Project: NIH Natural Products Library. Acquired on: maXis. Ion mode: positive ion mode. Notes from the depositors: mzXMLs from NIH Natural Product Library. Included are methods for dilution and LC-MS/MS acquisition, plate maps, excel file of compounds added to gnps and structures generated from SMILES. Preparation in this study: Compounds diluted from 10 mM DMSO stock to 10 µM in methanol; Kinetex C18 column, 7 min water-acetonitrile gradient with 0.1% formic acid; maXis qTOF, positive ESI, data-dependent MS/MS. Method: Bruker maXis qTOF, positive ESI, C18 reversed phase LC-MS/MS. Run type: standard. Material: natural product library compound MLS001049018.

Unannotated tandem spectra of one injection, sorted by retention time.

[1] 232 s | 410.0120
HIGH, above 40% of base peak: 161.059. MID, 10-40%: 133.066; 162.062. LOW, below 10%: 233.072; 104.062; 97.922; 224.888; 118.049; 278.161; 325.998; 103.065; 122.052; 134.074; 162.009; 148.066; 152.025; 174.100; 219.097.

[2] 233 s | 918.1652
HIGH, above 40% of base peak: 789.968; 565.961; 453.957; 789.987; 432.134; 433.952; 677.979; 586.209; 595.969; 174.006; 413.251; 585.299; 550.275; 334.024; 578.683; 722.652; 371.907; 806.653.

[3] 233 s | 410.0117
HIGH, above 40% of base peak: 161.060. MID, 10-40%: 133.065; 191.119; 162.063; 233.072. LOW, below 10%: 134.068; 148.076; 105.072; 174.091; 276.090; 190.106; 192.116; 238.904; 125.854; 121.069; 118.038; 147.971; 160.075.

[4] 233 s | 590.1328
HIGH, above 40% of base peak: 459.299; 348.232; 112.075; 121.065; 310.992. MID, 10-40%: 119.067; 299.672; 311.972; 104.051; 242.090; 543.316; 197.157; 460.279; 322.216; 122.070; 294.218; 581.319; 349.223.

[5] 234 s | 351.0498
HIGH, above 40% of base peak: 161.059; 133.066. MID, 10-40%: 121.070; 217.101; 131.053; 146.063; 158.951; 248.109; 162.078; 169.996; 119.084; 312.868; 331.229; 189.103; 162.056; 206.135; 332.211; 146.038.

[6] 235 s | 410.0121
HIGH, above 40% of base peak: 161.061; 133.066. MID, 10-40%: 233.075. LOW, below 10%: 118.041; 162.060; 191.117; 234.070; 160.079; 329.342; 108.983; 276.082; 102.049; 97.877; 135.887; 316.839; 163.072; 119.050; 105.076.

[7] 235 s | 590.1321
HIGH, above 40% of base peak: 459.293; 460.299; 112.087; 148.008; 184.058; 419.889; 211.146; 348.232; 349.246; 294.215; 295.358; 121.065; 375.204. MID, 10-40%: 461.267; 322.215; 439.213; 542.317; 246.017.

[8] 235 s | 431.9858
HIGH, above 40% of base peak: 298.057; 213.101; 133.066; 113.153; 297.256; 174.087; 330.846; 238.099; 114.864. MID, 10-40%: 249.149; 299.053; 315.777; 254.867; 300.056; 429.219; 213.891; 332.198; 316.120.

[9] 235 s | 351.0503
HIGH, above 40% of base peak: 161.060; 162.058. MID, 10-40%: 133.053; 139.885; 266.837; 191.120; 165.020; 214.908; 148.081; 118.042; 132.049; 133.071; 174.101; 118.841; 217.096; 264.171; 230.952; 261.245.

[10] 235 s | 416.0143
HIGH, above 40% of base peak: 213.097; 233.080; 192.126; 235.096; 214.101. MID, 10-40%: 204.263; 134.065; 132.981; 234.837; 238.880; 227.932; 299.181; 253.956; 149.075; 383.149; 188.237; 191.118; 238.090.

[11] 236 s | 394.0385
HIGH, above 40% of base peak: 191.117; 161.061; 148.071; 192.123; 319.911; 212.920. MID, 10-40%: 133.064; 178.931; 251.084; 144.030; 392.209; 149.022; 347.189; 102.944; 188.076; 143.000; 234.124; 134.976.

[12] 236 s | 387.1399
HIGH, above 40% of base peak: 205.130. MID, 10-40%: 178.120; 206.136; 165.052. LOW, below 10%: 205.090; 188.983; 101.953; 121.084; 130.060; 191.120; 193.079; 130.910; 131.004; 150.029; 172.103; 147.053; 147.101; 145.002.

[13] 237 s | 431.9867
HIGH, above 40% of base peak: 298.061; 127.097; 213.100; 161.061; 365.130. MID, 10-40%: 299.074; 212.172; 280.953; 239.099; 251.100; 297.073; 253.043; 313.225; 109.064; 342.126; 350.396; 231.116; 190.865.

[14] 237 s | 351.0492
HIGH, above 40% of base peak: 161.059; 133.066. MID, 10-40%: 162.062; 146.070; 188.070; 134.072; 273.014. LOW, below 10%: 112.074; 118.046; 210.932; 134.916; 228.924; 156.980; 192.090; 189.109; 168.942; 285.169; 191.123.

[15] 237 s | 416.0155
HIGH, above 40% of base peak: 233.079; 207.931; 234.084; 326.854; 136.031; 122.079; 181.035; 205.137; 161.058; 213.099; 214.104; 298.871. MID, 10-40%: 232.112; 239.025; 124.070; 255.016; 238.078.

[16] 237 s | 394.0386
HIGH, above 40% of base peak: 161.059; 362.363. MID, 10-40%: 130.947; 191.112; 218.093; 187.052; 133.066; 134.067; 191.118; 116.057; 163.098; 204.063; 217.111; 148.076; 293.166; 192.117; 214.920; 263.156.

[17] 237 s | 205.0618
HIGH, above 40% of base peak: 191.055; 160.072; 134.071; 144.047; 148.081; 163.050; 174.085; 117.056; 133.057; 162.093; 146.061; 162.058. MID, 10-40%: 164.915; 161.061; 134.055; 131.072; 107.064; 176.916.

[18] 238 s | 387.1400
HIGH, above 40% of base peak: 205.131. MID, 10-40%: 178.121; 206.134. LOW, below 10%: 179.122; 196.133; 207.134; 111.935; 203.802; 156.059; 175.042; 273.945; 121.076; 212.094; 131.902; 147.058; 223.137; 207.101; 101.891.

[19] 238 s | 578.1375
HIGH, above 40% of base peak: 121.066. MID, 10-40%: 104.053; 342.185; 183.150; 112.077; 314.185; 310.211; 211.144; 237.157; 530.313. LOW, below 10%: 266.190; 122.069; 212.144; 410.277; 119.966; 184.159; 447.294; 129.100.

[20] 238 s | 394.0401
HIGH, above 40% of base peak: 191.115; 161.058. MID, 10-40%: 150.032; 101.953; 389.933; 208.143; 196.981; 192.126; 205.125; 270.042; 105.065; 217.096; 287.118; 367.926; 303.953; 149.075; 162.065; 334.206.

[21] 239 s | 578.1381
HIGH, above 40% of base peak: 121.065; 112.077; 211.143; 183.146. MID, 10-40%: 104.054; 237.160; 342.184; 310.211; 447.295; 158.098; 314.189; 266.187; 410.279; 413.258. LOW, below 10%: 122.068; 442.251; 105.056; 185.153.

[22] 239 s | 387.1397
HIGH, above 40% of base peak: 205.129; 178.119. MID, 10-40%: 345.229; 197.954; 145.095; 241.134; 283.882; 242.874; 339.048; 196.138; 206.136; 216.056; 262.946; 136.935; 222.876; 162.923; 217.131; 326.854.

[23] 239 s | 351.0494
HIGH, above 40% of base peak: 161.060. MID, 10-40%: 133.068; 162.066. LOW, below 10%: 100.109; 217.104; 134.072; 189.107; 118.043; 103.067; 189.092; 141.879; 168.795; 188.065; 189.101; 246.935; 113.028; 285.939; 105.067.

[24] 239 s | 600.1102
HIGH, above 40% of base peak: 349.119; 101.035; 412.208; 405.227; 524.278; 298.929; 264.113; 351.048; 432.805; 273.063; 373.155; 502.815; 156.945; 431.841; 435.252; 213.091; 304.200; 390.024.

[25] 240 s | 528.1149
HIGH, above 40% of base peak: 310.153; 174.126; 144.079. MID, 10-40%: 234.123; 185.107; 400.200; 282.158; 294.127; 308.142; 193.073; 496.892; 148.187; 372.207; 398.961; 175.136; 183.090; 235.127; 372.813.

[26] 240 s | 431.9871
HIGH, above 40% of base peak: 298.063. MID, 10-40%: 213.098; 161.056; 238.097; 217.105; 121.878; 135.961; 191.106; 239.102; 379.126; 417.897; 216.112; 299.061; 196.155; 279.018; 316.796; 312.908; 394.067.

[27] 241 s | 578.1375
HIGH, above 40% of base peak: 121.067; 112.078; 183.146. MID, 10-40%: 342.182; 211.146; 448.298; 425.301; 414.257; 129.105; 407.056; 448.332; 310.211; 410.305; 315.201; 212.157; 409.175; 237.161; 447.302.

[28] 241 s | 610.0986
HIGH, above 40% of base peak: 348.228; 121.066; 112.077; 183.148; 235.085; 298.052; 235.107; 349.227. MID, 10-40%: 431.159; 132.108; 479.272; 122.066; 144.042; 431.274; 211.146; 374.221; 549.198; 212.148.

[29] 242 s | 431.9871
HIGH, above 40% of base peak: 298.059; 213.095. MID, 10-40%: 299.061; 285.743; 161.069; 238.092; 232.112; 212.754; 140.172; 254.895; 339.099; 138.060; 214.105; 218.103; 239.104; 245.040; 300.057; 369.171.

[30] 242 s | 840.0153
HIGH, above 40% of base peak: 432.135; 298.062. MID, 10-40%: 433.137; 299.060; 431.157. LOW, below 10%: 213.098; 238.097; 434.137; 300.065; 239.097; 435.131; 430.120; 301.055; 431.222.

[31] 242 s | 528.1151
HIGH, above 40% of base peak: 174.129; 310.152. MID, 10-40%: 282.160; 144.079; 400.204; 185.106; 308.134; 283.152; 172.118; 352.975; 346.161; 331.019; 365.110; 117.073; 142.886; 145.083; 362.718; 211.085.

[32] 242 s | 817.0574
HIGH, above 40% of base peak: 409.175; 353.111. MID, 10-40%: 354.115; 410.179; 410.157; 266.882. LOW, below 10%: 411.175; 122.081; 379.425; 282.141; 195.993; 309.138; 301.149; 423.026; 508.045; 162.073; 371.289; 407.948.

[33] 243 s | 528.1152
HIGH, above 40% of base peak: 310.156; 174.128. MID, 10-40%: 185.110; 282.159; 400.204; 145.080; 234.122; 115.083; 144.083; 256.109; 234.143; 140.913; 198.136; 239.147; 175.869; 225.112. LOW, below 10%: 172.111; 495.037.

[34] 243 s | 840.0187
HIGH, above 40% of base peak: 432.134; 298.061; 431.154. MID, 10-40%: 433.138; 213.100; 299.062; 430.119; 434.131. LOW, below 10%: 300.060; 432.039; 238.095; 362.210; 214.100; 443.167; 373.147; 431.049; 306.307; 434.346.

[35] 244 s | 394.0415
HIGH, above 40% of base peak: 161.060; 148.079; 160.075. MID, 10-40%: 151.946; 191.116; 250.942; 297.101; 124.059; 149.075; 142.071; 238.960; 162.057; 216.117; 316.212; 217.101; 343.902; 349.093; 336.874.

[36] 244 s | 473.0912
HIGH, above 40% of base peak: 255.114; 217.131; 228.121; 256.112; 227.115. MID, 10-40%: 144.081; 174.130; 281.183; 224.113; 116.057; 239.119; 346.143; 393.841; 130.858; 238.117; 240.131; 185.106; 345.173.

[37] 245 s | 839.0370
HIGH, above 40% of base peak: 431.157. MID, 10-40%: 432.158; 430.119; 433.147; 298.065. LOW, below 10%: 376.105; 452.146; 353.798; 219.092; 186.072; 243.855; 409.184; 434.144; 572.791; 404.391; 198.779; 225.125; 236.101.

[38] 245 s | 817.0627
HIGH, above 40% of base peak: 409.175; 353.114. MID, 10-40%: 410.178; 341.118; 354.116. LOW, below 10%: 411.179; 149.065; 119.057; 245.044; 406.116; 218.059; 254.851; 324.240; 213.839; 133.039; 267.094; 107.055; 235.157.

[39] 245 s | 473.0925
HIGH, above 40% of base peak: 218.139; 237.107; 255.112; 275.879; 357.834; 185.801; 145.088; 187.100; 173.062; 211.088; 127.090; 175.131; 217.136; 345.159; 139.913; 240.112; 123.037; 174.129.

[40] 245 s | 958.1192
HIGH, above 40% of base peak: 550.279. MID, 10-40%: 551.284; 552.266; 432.136; 431.188; 585.758; 408.218; 553.292; 299.081; 373.148; 455.202; 431.117. LOW, below 10%: 331.045; 409.171; 430.131; 226.953; 632.277; 401.885.

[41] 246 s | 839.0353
HIGH, above 40% of base peak: 431.158; 430.121. MID, 10-40%: 238.093; 432.149; 107.968; 161.023. LOW, below 10%: 431.293; 130.083; 430.185; 628.250; 434.251; 213.097; 551.286; 175.037; 285.042; 435.162; 244.232; 299.057.

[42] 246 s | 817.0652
HIGH, above 40% of base peak: 409.174; 353.110. MID, 10-40%: 354.115; 410.179; 192.159; 408.134; 314.018; 412.160; 539.725; 341.115; 211.068; 314.894; 411.195; 133.986; 408.298; 588.294; 273.149; 648.981.

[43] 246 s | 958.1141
HIGH, above 40% of base peak: 550.274; 551.289. MID, 10-40%: 481.879; 389.148; 233.114; 303.118; 431.130; 552.288; 460.829; 581.973; 648.920; 588.738; 797.856; 547.339; 550.169; 377.181; 430.102; 458.209.

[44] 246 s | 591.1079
HIGH, above 40% of base peak: 409.175; 353.113; 410.187; 354.125; 217.053; 168.030. MID, 10-40%: 274.113; 149.068; 530.293; 107.062; 506.844; 205.054; 133.982; 182.092; 359.957; 409.679; 108.050; 384.814.

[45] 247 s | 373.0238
HIGH, above 40% of base peak: 163.040; 130.942; 160.088; 180.950; 370.083; 129.047; 295.197; 158.931; 282.075; 125.019; 269.095; 135.083; 164.982. MID, 10-40%: 208.928.

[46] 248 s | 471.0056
HIGH, above 40% of base peak: 169.053; 155.049. MID, 10-40%: 182.035; 171.048; 214.069; 183.068; 156.056; 158.049; 415.110; 140.163; 336.853; 402.089; 181.052; 161.062; 155.011; 157.047; 261.239. LOW, below 10%: 170.058.

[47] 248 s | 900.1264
HIGH, above 40% of base peak: 373.152. MID, 10-40%: 374.151; 551.266; 550.282; 498.260; 445.013; 674.290; 333.705; 438.725; 430.147; 218.765; 372.695; 392.158; 532.261; 585.772; 752.205; 683.994; 288.773.

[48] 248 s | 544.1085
HIGH, above 40% of base peak: 172.110; 316.195; 420.003; 252.831; 247.944; 320.905; 314.181; 160.067; 373.145; 457.983. MID, 10-40%: 427.127; 442.000; 146.104; 268.928; 174.132; 183.090; 179.033; 324.161.

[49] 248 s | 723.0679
HIGH, above 40% of base peak: 373.151. MID, 10-40%: 374.144; 435.816; 535.226; 550.273; 564.963; 648.008; 625.136; 471.097; 135.002; 540.849; 443.814; 374.195; 389.851; 429.128; 551.272; 678.975; 373.102.

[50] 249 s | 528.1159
HIGH, above 40% of base peak: 174.128; 310.155; 144.080; 185.106. MID, 10-40%: 282.160; 186.110; 234.125; 400.207; 311.155; 175.130. LOW, below 10%: 301.130; 283.160; 256.110; 372.198; 213.099; 240.114; 172.105; 275.152.

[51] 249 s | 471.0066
HIGH, above 40% of base peak: 169.049; 155.048; 171.049; 212.065; 182.040; 157.044; 416.109; 145.993. MID, 10-40%: 317.917; 415.112; 106.067; 118.928; 184.082; 278.031; 244.066; 433.786; 144.037; 184.030.

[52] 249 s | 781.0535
HIGH, above 40% of base peak: 373.147; 691.954; 156.948; 699.366; 348.896; 376.149; 219.086; 347.221; 525.230; 550.260. MID, 10-40%: 258.086; 521.865; 374.157; 376.913; 375.150; 576.813; 274.924; 389.132.

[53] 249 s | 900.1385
HIGH, above 40% of base peak: 373.147. MID, 10-40%: 455.784; 616.902; 185.042; 158.959; 699.935; 633.272; 368.900; 576.822; 483.785; 551.277; 505.894; 374.160; 535.239; 550.279; 382.856; 554.809; 560.199.

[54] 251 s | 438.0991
HIGH, above 40% of base peak: 353.118; 341.117; 217.080; 121.070; 232.115; 205.048; 211.158; 282.165. MID, 10-40%: 124.074; 127.070; 256.238; 343.135; 103.009; 107.061; 119.058; 436.240; 199.037; 308.065.

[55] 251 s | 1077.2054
HIGH, above 40% of base peak: 550.276; 551.294; 232.115; 407.755; 526.166; 566.245; 159.064. MID, 10-40%: 107.992; 743.419; 158.961; 540.561; 550.518; 875.888; 551.265; 494.052; 803.751; 430.134; 430.097.

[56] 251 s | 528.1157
HIGH, above 40% of base peak: 310.155; 174.128; 282.160; 185.107; 144.080. MID, 10-40%: 400.202; 240.115; 175.130; 234.130; 256.108; 311.158; 211.085; 401.203; 186.107. LOW, below 10%: 183.084; 337.165; 220.111; 172.111.

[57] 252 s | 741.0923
HIGH, above 40% of base peak: 211.144; 121.064; 342.181; 550.284; 303.041; 112.073; 273.958; 158.112; 235.102; 265.084; 466.103; 400.972; 334.763; 136.988; 480.971; 680.048. MID, 10-40%: 209.193; 300.183.

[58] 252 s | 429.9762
HIGH, above 40% of base peak: 191.119; 137.077; 162.093; 250.060; 248.279; 96.877; 97.991; 189.095; 211.152; 160.072; 204.906; 262.908; 388.132; 213.923; 251.085; 135.103; 180.073; 323.219.

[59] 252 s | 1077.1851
HIGH, above 40% of base peak: 550.274; 551.274. MID, 10-40%: 449.728; 767.488; 107.973; 442.887; 944.025; 405.211; 649.812; 260.936; 568.331; 786.768; 769.795; 573.071; 418.377; 803.991; 552.269; 552.753.

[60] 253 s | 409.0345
HIGH, above 40% of base peak: 150.016; 353.110; 216.111; 165.037; 108.042; 193.032; 161.060; 119.062; 149.073. MID, 10-40%: 107.058; 120.043; 150.077; 160.072; 217.112; 315.847; 105.081; 167.025; 325.165.

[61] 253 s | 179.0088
HIGH, above 40% of base peak: 133.065; 118.041; 168.908; 161.059; 102.045; 109.066; 97.999. MID, 10-40%: 134.067; 101.039; 118.068.

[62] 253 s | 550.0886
HIGH, above 40% of base peak: 308.662; 241.100; 386.968; 200.035; 339.855; 223.027; 226.090; 372.260; 368.442; 430.108; 121.069; 492.081; 326.944; 133.064; 320.897; 354.889; 232.995; 413.017.

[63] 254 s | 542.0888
HIGH, above 40% of base peak: 326.153; 327.143; 236.958; 410.182; 451.478; 371.174; 271.083; 174.134; 101.113; 259.081; 349.867; 434.101; 139.076; 220.106; 160.071; 372.940; 500.002; 95.085.

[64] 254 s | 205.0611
HIGH, above 40% of base peak: 150.015; 146.057; 147.079; 133.055; 120.101; 132.054; 177.043. MID, 10-40%: 132.078; 134.016; 174.104; 113.963; 120.958; 164.032; 117.030; 121.062; 160.067; 202.013; 194.925.

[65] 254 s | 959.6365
HIGH, above 40% of base peak: 430.123; 550.278; 565.856; 265.061; 711.901. MID, 10-40%: 805.167; 470.180; 573.285; 432.132; 237.001; 342.045; 836.597; 332.081; 568.924; 739.576; 550.808; 508.897; 713.181.

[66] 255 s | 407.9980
HIGH, above 40% of base peak: 165.035; 149.073; 353.109; 216.113; 150.014; 160.075; 161.059; 193.035. MID, 10-40%: 217.114; 119.063; 341.106; 347.878; 118.055; 265.765; 166.046; 226.884; 106.063; 120.051.

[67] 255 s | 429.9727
HIGH, above 40% of base peak: 191.123; 427.109; 428.204; 211.059. MID, 10-40%: 177.107; 197.090; 213.108; 277.882; 239.098; 212.844; 252.085; 159.069; 191.029; 238.093; 245.888; 311.059; 161.058; 170.020.

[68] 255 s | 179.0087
HIGH, above 40% of base peak: 133.066. MID, 10-40%: 150.092; 127.166; 118.043; 161.057; 103.052; 129.045; 105.071; 146.046. LOW, below 10%: 134.069.

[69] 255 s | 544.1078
HIGH, above 40% of base peak: 174.130. MID, 10-40%: 201.100; 326.154; 339.979; 160.083; 193.048; 242.867; 158.056; 159.071; 357.025; 124.938; 270.127; 293.182; 372.191; 294.920; 202.098; 272.093; 354.985.

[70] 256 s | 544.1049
HIGH, above 40% of base peak: 174.132; 326.145; 321.001; 385.474; 275.158; 431.133; 107.051; 201.106; 329.157; 368.308; 535.166; 298.148; 400.214. MID, 10-40%: 434.437; 121.065; 533.785; 542.289; 172.100.

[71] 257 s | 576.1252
HIGH, above 40% of base peak: 225.098; 208.076; 196.124; 573.819; 209.112; 181.137; 223.119; 105.036; 204.803; 224.118; 277.129; 192.079; 308.949. MID, 10-40%: 296.998; 306.140; 222.852; 268.138; 268.163.

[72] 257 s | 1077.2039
HIGH, above 40% of base peak: 551.270; 550.278; 454.344; 934.089; 432.126; 550.182; 648.975. MID, 10-40%: 552.294; 795.663; 120.005; 239.123; 301.208; 397.139; 156.096; 942.459; 767.747; 436.751; 549.688.

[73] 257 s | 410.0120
HIGH, above 40% of base peak: 161.060; 133.065. MID, 10-40%: 162.062; 216.115; 165.041; 103.055; 150.015. LOW, below 10%: 191.117; 107.061; 134.067; 217.091; 233.072; 193.029; 174.091; 250.106; 217.112; 160.073; 353.122.

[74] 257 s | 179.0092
HIGH, above 40% of base peak: 118.043; 133.067; 161.063. MID, 10-40%: 134.958; 134.076; 146.036; 104.052; 120.918; 162.058; 123.068; 101.039; 132.053. LOW, below 10%: 103.059; 125.059.
